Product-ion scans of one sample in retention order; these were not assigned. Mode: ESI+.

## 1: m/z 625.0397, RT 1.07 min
peak_mz | height
623.0308 | 26
622.0284 | 100
558.0132 | 4
540.0051 | 18
477.9890 | 7
475.9973 | 4

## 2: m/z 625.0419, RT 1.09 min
peak_mz | height
623.0322 | 26
622.0287 | 100
540.0057 | 14
477.9902 | 6

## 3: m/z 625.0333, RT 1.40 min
peak_mz | height
623.0302 | 28
622.0284 | 100
558.0148 | 6
540.0043 | 17
477.9876 | 7
393.9700 | 5

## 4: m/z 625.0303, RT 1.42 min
peak_mz | height
623.0286 | 26
622.0258 | 100
558.0135 | 6
540.0045 | 17
477.9897 | 7
475.9919 | 4
455.9853 | 5
415.9702 | 4
393.9695 | 6

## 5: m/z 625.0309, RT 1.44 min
peak_mz | height
623.0520 | 25
622.0480 | 100
558.0359 | 6
541.0238 | 4
540.0214 | 19
539.9768 | 6
478.0054 | 8
476.0112 | 4
455.9960 | 6
393.9858 | 5

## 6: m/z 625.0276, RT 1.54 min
peak_mz | height
623.0319 | 26
622.0281 | 100
558.0105 | 7
541.0103 | 4
540.0073 | 18
477.9885 | 6
393.9688 | 4

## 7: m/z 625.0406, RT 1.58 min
peak_mz | height
623.0700 | 30
622.9940 | 21
622.0673 | 100
621.9917 | 74
558.0514 | 5
558.0014 | 4
540.0482 | 13
539.9859 | 9
478.0180 | 8
477.9814 | 5

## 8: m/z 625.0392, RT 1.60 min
peak_mz | height
623.0341 | 32
622.0307 | 100
558.0143 | 5
540.0070 | 14
477.9904 | 6
455.9866 | 4
393.9716 | 5

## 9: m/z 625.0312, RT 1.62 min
peak_mz | height
623.0323 | 26
622.0283 | 100
540.0076 | 13
477.9887 | 6
393.9699 | 4

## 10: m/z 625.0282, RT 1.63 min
peak_mz | height
623.0319 | 28
622.0285 | 100
558.0131 | 8
540.0065 | 17
477.9895 | 8
475.9943 | 5
393.9707 | 5

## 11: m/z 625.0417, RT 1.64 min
peak_mz | height
623.0426 | 22
622.0355 | 100
558.0308 | 6
540.0162 | 14
477.9962 | 8
455.9943 | 4

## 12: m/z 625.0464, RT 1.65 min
peak_mz | height
623.0320 | 27
622.0324 | 100
558.0152 | 6
541.0124 | 4
540.0029 | 18
477.9962 | 6
475.9956 | 4
393.9707 | 5

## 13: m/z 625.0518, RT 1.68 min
peak_mz | height
623.0460 | 24
622.0404 | 100
558.0230 | 4
540.0161 | 13
477.9997 | 5

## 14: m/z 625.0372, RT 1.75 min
peak_mz | height
623.0328 | 28
622.0267 | 100
558.0154 | 5
540.0043 | 16
477.9912 | 7
475.9966 | 5
393.9687 | 5
331.9540 | 4

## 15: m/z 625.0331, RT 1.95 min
peak_mz | height
623.0319 | 26
622.0278 | 100
558.0200 | 5
540.0060 | 17
477.9874 | 6
475.9932 | 4

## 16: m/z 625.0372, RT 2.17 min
peak_mz | height
623.0297 | 26
622.0280 | 100
558.0150 | 6
540.0040 | 18
477.9884 | 7
455.9838 | 4
393.9701 | 5

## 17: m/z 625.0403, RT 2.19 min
peak_mz | height
623.0331 | 28
622.0292 | 100
558.0165 | 5
540.0051 | 15
477.9916 | 6

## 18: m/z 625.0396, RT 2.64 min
peak_mz | height
623.0320 | 28
622.0299 | 100
558.0190 | 5
540.0062 | 14
477.9918 | 6

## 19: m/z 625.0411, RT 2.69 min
peak_mz | height
623.0316 | 26
622.0319 | 100
540.0073 | 14
477.9885 | 5

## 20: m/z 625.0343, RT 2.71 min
peak_mz | height
623.0314 | 29
622.0298 | 100
540.0042 | 14
477.9905 | 5

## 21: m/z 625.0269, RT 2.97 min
peak_mz | height
623.0321 | 26
622.0295 | 100
540.0063 | 13
477.9917 | 6
393.9671 | 5

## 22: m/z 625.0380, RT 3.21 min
peak_mz | height
623.0335 | 26
622.0292 | 100
558.0179 | 5
540.0069 | 15
477.9911 | 5

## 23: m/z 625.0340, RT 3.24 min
peak_mz | height
623.0289 | 27
622.0266 | 100
558.0143 | 5
540.0031 | 15
477.9877 | 6
475.9895 | 4

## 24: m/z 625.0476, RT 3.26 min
peak_mz | height
623.0310 | 26
622.0272 | 100
558.0165 | 5
540.0031 | 18
477.9875 | 7

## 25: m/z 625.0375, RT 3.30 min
peak_mz | height
623.0323 | 27
622.0305 | 100
558.0171 | 5
540.0043 | 11
477.9876 | 4
393.9678 | 4

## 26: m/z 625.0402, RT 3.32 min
peak_mz | height
623.0309 | 24
622.0291 | 100
558.0182 | 5
540.0065 | 14
477.9900 | 7

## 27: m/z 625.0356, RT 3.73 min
peak_mz | height
623.0331 | 26
622.0290 | 100
558.0180 | 4
540.0063 | 16
477.9868 | 6

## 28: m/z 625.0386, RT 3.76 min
peak_mz | height
623.0330 | 29
622.0297 | 100
558.0200 | 5
540.0054 | 17
477.9876 | 5
393.9678 | 4

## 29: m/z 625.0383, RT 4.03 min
peak_mz | height
623.0326 | 24
622.0299 | 100
558.0179 | 5
541.0029 | 4
540.0052 | 19
477.9891 | 6
475.9930 | 4
393.9707 | 5

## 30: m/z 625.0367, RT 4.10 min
peak_mz | height
623.0305 | 27
622.0257 | 100
558.0137 | 4
540.0048 | 15
477.9872 | 6

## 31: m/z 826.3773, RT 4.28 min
peak_mz | height
721.2894 | 6
539.2803 | 5
538.2981 | 7
333.0599 | 5
313.0855 | 6
312.0824 | 27
311.0809 | 100
311.0450 | 15
226.1581 | 6
156.0094 | 6

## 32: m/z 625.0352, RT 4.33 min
peak_mz | height
623.0345 | 27
622.0303 | 100
558.0175 | 6
540.0059 | 13
477.9914 | 5

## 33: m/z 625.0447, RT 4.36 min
peak_mz | height
623.0328 | 26
622.0291 | 100
558.0158 | 5
540.0076 | 12
477.9907 | 6

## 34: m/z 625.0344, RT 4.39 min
peak_mz | height
623.0323 | 32
622.0302 | 100
540.0059 | 16
477.9900 | 7
475.9924 | 4
455.9875 | 4
393.9713 | 4

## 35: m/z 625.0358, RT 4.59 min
peak_mz | height
623.0337 | 29
622.0297 | 100
558.0166 | 6
540.0049 | 17
477.9905 | 8
393.9683 | 6

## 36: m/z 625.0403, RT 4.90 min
peak_mz | height
623.0328 | 28
622.0285 | 100
558.0221 | 4
540.0054 | 15
477.9894 | 8

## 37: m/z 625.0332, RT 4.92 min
peak_mz | height
623.0316 | 30
622.0295 | 100
558.0193 | 5
540.0053 | 12
477.9875 | 6

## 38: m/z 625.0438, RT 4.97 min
peak_mz | height
623.0331 | 31
622.0293 | 100
558.0161 | 5
540.0072 | 17
477.9895 | 6
393.9669 | 4

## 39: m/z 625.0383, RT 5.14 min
peak_mz | height
623.0319 | 24
622.0273 | 100
558.0172 | 5
540.0062 | 15
477.9898 | 5

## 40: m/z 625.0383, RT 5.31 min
peak_mz | height
623.0335 | 27
622.0292 | 100
558.0186 | 6
540.0092 | 15
477.9901 | 5

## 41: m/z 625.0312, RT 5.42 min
peak_mz | height
623.0298 | 28
622.0286 | 100
558.0173 | 5
540.0057 | 13
477.9868 | 4
393.9670 | 4

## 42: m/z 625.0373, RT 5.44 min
peak_mz | height
623.0327 | 28
622.0298 | 100
558.0174 | 5
540.0081 | 16
477.9926 | 6
475.9948 | 4

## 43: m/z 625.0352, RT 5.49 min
peak_mz | height
623.0323 | 28
622.0298 | 100
558.0171 | 5
540.0039 | 17
477.9906 | 7

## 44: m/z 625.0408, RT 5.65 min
peak_mz | height
623.0333 | 27
622.0294 | 100
558.0170 | 5
540.0054 | 13
477.9911 | 6
393.9744 | 5

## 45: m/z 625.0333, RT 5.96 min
peak_mz | height
623.0335 | 29
622.0280 | 100
558.0182 | 6
541.0110 | 4
540.0057 | 17
477.9898 | 10
455.9893 | 4
415.9694 | 4
393.9689 | 5

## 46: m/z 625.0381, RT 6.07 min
peak_mz | height
623.0316 | 26
622.0287 | 100
558.0195 | 5
540.0047 | 12
477.9887 | 5

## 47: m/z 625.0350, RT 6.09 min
peak_mz | height
623.0306 | 28
622.0292 | 100
558.0204 | 5
540.0056 | 15
477.9877 | 6

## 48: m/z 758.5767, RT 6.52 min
peak_mz | height
608.3049 | 7
375.1709 | 8
318.1001 | 6
202.1023 | 8
200.0997 | 7
184.0719 | 100
159.0942 | 10
132.0797 | 6
129.1003 | 9
120.0827 | 11

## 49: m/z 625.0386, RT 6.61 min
peak_mz | height
623.0327 | 32
622.0297 | 100
558.0176 | 5
541.0067 | 4
540.0126 | 12
477.9886 | 6
475.9926 | 4

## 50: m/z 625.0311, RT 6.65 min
peak_mz | height
623.0334 | 23
622.0281 | 100
540.0035 | 15
477.9904 | 6
393.9716 | 5

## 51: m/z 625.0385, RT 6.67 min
peak_mz | height
623.0327 | 30
622.0292 | 100
540.0060 | 11
477.9866 | 5

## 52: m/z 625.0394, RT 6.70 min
peak_mz | height
623.0312 | 23
622.0297 | 100
558.0171 | 4
540.0043 | 13
477.9908 | 6
393.9694 | 4

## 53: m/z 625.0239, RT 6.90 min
peak_mz | height
623.0338 | 31
622.0294 | 100
558.0172 | 4
540.0052 | 14
477.9895 | 8
475.9961 | 5
455.9888 | 5

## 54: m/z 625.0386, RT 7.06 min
peak_mz | height
623.0330 | 26
622.0320 | 100
540.0071 | 16
477.9903 | 6
475.9962 | 5
455.9897 | 5

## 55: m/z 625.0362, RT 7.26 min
peak_mz | height
623.0327 | 31
622.0317 | 100
540.0118 | 11
477.9889 | 7
393.9698 | 4

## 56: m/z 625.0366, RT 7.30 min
peak_mz | height
623.0313 | 29
622.0288 | 100
558.0139 | 5
540.0045 | 14
477.9916 | 6
475.9932 | 4

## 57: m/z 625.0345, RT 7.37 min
peak_mz | height
623.0327 | 31
622.0299 | 100
558.0146 | 4
540.0052 | 14
477.9869 | 7

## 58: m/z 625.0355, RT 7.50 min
peak_mz | height
623.0304 | 29
622.0291 | 100
541.0105 | 4
540.0090 | 15
477.9907 | 5
475.9951 | 4

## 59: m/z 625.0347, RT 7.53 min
peak_mz | height
623.0315 | 31
622.0299 | 100
540.0071 | 17
477.9942 | 6
393.9724 | 5

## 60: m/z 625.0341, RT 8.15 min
peak_mz | height
623.0309 | 26
622.0294 | 100
558.0157 | 6
540.0101 | 14
477.9896 | 5
455.9854 | 4

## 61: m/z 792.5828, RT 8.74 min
peak_mz | height
606.5604 | 5
605.5514 | 21
603.5097 | 6
575.5642 | 4
340.2855 | 8
265.2184 | 5
186.0845 | 10
185.0764 | 14
184.0742 | 100

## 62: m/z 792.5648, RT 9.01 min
peak_mz | height
607.5545 | 10
606.5560 | 11
605.5505 | 16
604.5408 | 10
256.8338 | 5
185.0748 | 14
184.0738 | 100
146.9835 | 5
137.1321 | 4
95.0852 | 7

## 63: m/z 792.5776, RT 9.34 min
peak_mz | height
606.6080 | 7
606.5474 | 16
605.5480 | 33
605.5000 | 10
603.5256 | 11
265.2494 | 14
185.0749 | 18
184.0719 | 100
145.1038 | 7
107.0881 | 6

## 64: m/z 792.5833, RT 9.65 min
peak_mz | height
790.6033 | 5
606.5355 | 11
605.5496 | 21
385.2690 | 7
185.0737 | 22
184.0729 | 100
160.0309 | 6
109.0998 | 6
95.0868 | 6
88.0365 | 6

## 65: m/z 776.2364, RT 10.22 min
peak_mz | height
430.0880 | 15
429.0847 | 39
372.1037 | 16
371.1022 | 24
359.0285 | 34
357.0746 | 20
356.0703 | 45
355.0710 | 100
299.0607 | 69
223.0610 | 30

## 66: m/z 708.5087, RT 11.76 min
peak_mz | height
665.4550 | 12
664.4561 | 44
663.4542 | 63
608.3940 | 39
607.3907 | 100
552.3295 | 40
551.3287 | 97
496.2728 | 22
495.2650 | 70
439.2064 | 10

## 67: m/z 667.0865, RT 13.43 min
peak_mz | height
623.0234 | 10
622.0290 | 100
621.9392 | 4
540.0079 | 13

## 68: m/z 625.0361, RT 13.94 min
peak_mz | height
623.0317 | 28
622.0269 | 100
558.0187 | 6
540.0051 | 17
477.9918 | 7
475.9894 | 4
393.9675 | 5

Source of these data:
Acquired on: maXis
Study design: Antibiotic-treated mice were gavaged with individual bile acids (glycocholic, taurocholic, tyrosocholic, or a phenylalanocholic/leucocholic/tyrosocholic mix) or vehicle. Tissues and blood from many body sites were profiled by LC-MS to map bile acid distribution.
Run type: blank
Method: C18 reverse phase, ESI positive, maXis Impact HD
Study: Antibiotic Mice All Tissue
